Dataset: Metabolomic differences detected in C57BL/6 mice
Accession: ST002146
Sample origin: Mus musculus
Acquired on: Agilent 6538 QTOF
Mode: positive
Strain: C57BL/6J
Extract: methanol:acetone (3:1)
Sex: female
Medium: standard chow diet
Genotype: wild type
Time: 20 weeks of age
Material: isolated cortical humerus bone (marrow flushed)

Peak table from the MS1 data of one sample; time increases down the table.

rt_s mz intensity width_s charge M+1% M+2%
82 697.439 2.2e3 7 - - -
82 224.122 2.0e3 12 - - -
83 337.123 5.8e3 46 - - -
83 686.534 5.7e3 18 1 38 -
83 109.081 2.3e3 10 - - -
83 154.082 2.2e3 12 - - -
83 260.117 2.1e3 11 - - -
83 127.122 2.0e3 16 - - -
83 536.334 2.0e3 10 - - -
83 246.136 1.6e3 34 - - -
83 947.542 1.6e3 16 - - -
84 372.252 5.7e3 23 - - -
84 297.086 4.9e3 15 - - -
84 192.020 4.6e3 26 - - -
84 253.158 4.5e3 15 - - -
84 260.122 3.0e3 15 - - -
84 329.150 2.9e3 10 - - -
84 299.218 2.9e3 14 - - -
84 637.383 2.8e3 7 - - -
84 220.090 2.6e3 27 - - -
84 327.216 2.3e3 10 - - -
84 304.141 2.0e3 18 - - -
86 341.113 4.3e3 30 - - -
86 587.273 2.9e3 16 - - -
86 805.381 2.4e3 8 - - -
86 719.348 2.3e3 10 - - -
86 177.107 2.1e3 22 - - -
86 749.535 2.1e3 40 - - -
86 744.573 1.7e3 18 - - -
86 222.071 1.6e3 11 - - -
87 440.060 3.9e3 19 - - -
87 769.461 2.4e3 37 - - -
87 403.031 1.7e3 18 - - -
87 555.085 1.6e3 11 - - -
87 355.043 1.5e3 11 - - -
89 385.137 5.9e3 22 - - -
89 416.243 4.8e3 5 - - -
89 425.009 4.1e3 49 - - -
89 741.464 2.9e3 14 - - -
89 325.030 2.8e3 19 - - -
89 206.075 2.3e3 16 - - -
89 717.549 2.2e3 14 - - -
89 355.226 1.9e3 14 - - -
89 329.232 1.9e3 14 - - -
89 231.969 1.7e3 8 - - -
90 875.498 4.2e3 16 1 63 -
90 305.154 2.7e3 10 - - -
90 126.973 2.6e3 16 - - -
90 399.214 2.4e3 16 - - -
90 195.992 2.1e3 25 - - -
91 849.411 4.7e3 10 1 43 -
91 240.176 4.5e3 23 - - -
91 357.025 4.0e3 29 - - -
91 317.153 2.7e3 29 - - -
91 681.413 2.6e3 15 - - -
91 233.072 2.4e3 20 - - -
91 691.454 2.1e3 12 - - -
91 725.443 2.0e3 10 - - -
91 112.072 1.6e3 15 - - -
91 790.576 1.5e3 10 - - -
93 257.097 4.7e3 29 - - -
93 157.140 2.5e3 19 - - -
93 264.115 2.4e3 14 - - -
93 285.183 2.4e3 31 - - -
93 494.311 2.0e3 33 - - -
93 318.164 1.8e3 33 - - -
93 354.008 1.7e3 14 - - -
94 320.170 4.5e3 7 - - -
94 845.638 3.1e3 10 - - -
94 481.200 2.2e3 18 - - -
95 241.996 3.0e3 18 - - -
95 981.486 2.0e3 37 - - -
95 259.108 1.9e3 25 - - -
97 305.148 3.9e3 23 - - -
97 364.164 3.5e3 29 - - -
97 809.571 2.6e3 22 - - -
97 411.093 1.5e3 11 - - -
98 204.118 4.5e3 48 - - -
98 291.050 2.9e3 26 - - -
98 821.589 2.8e3 25 1 39 -
98 101.058 2.6e3 31 - - -
98 785.490 2.4e3 12 - - -
98 725.433 2.4e3 33 - - -
98 255.054 1.9e3 29 - - -
98 242.283 1.7e3 14 - - -
98 525.221 1.4e3 14 - - -
99 893.434 6.2e3 14 1 36 -
99 309.985 5.9e3 25 - - -
99 326.373 3.7e3 25 - - -
99 177.010 1.9e3 12 - - -
99 274.271 1.5e3 15 - - -
99 641.146 1.4e3 11 - - -
99 746.548 1.4e3 19 - - -
99 141.134 1.3e3 29 - - -
99 601.312 1.1e3 14 - - -
101 792.562 3.1e3 40 1 80 -
101 510.258 2.7e3 18 - - -
101 333.328 2.7e3 27 - - -
101 270.311 2.4e3 16 - - -
101 813.485 1.6e3 16 - - -
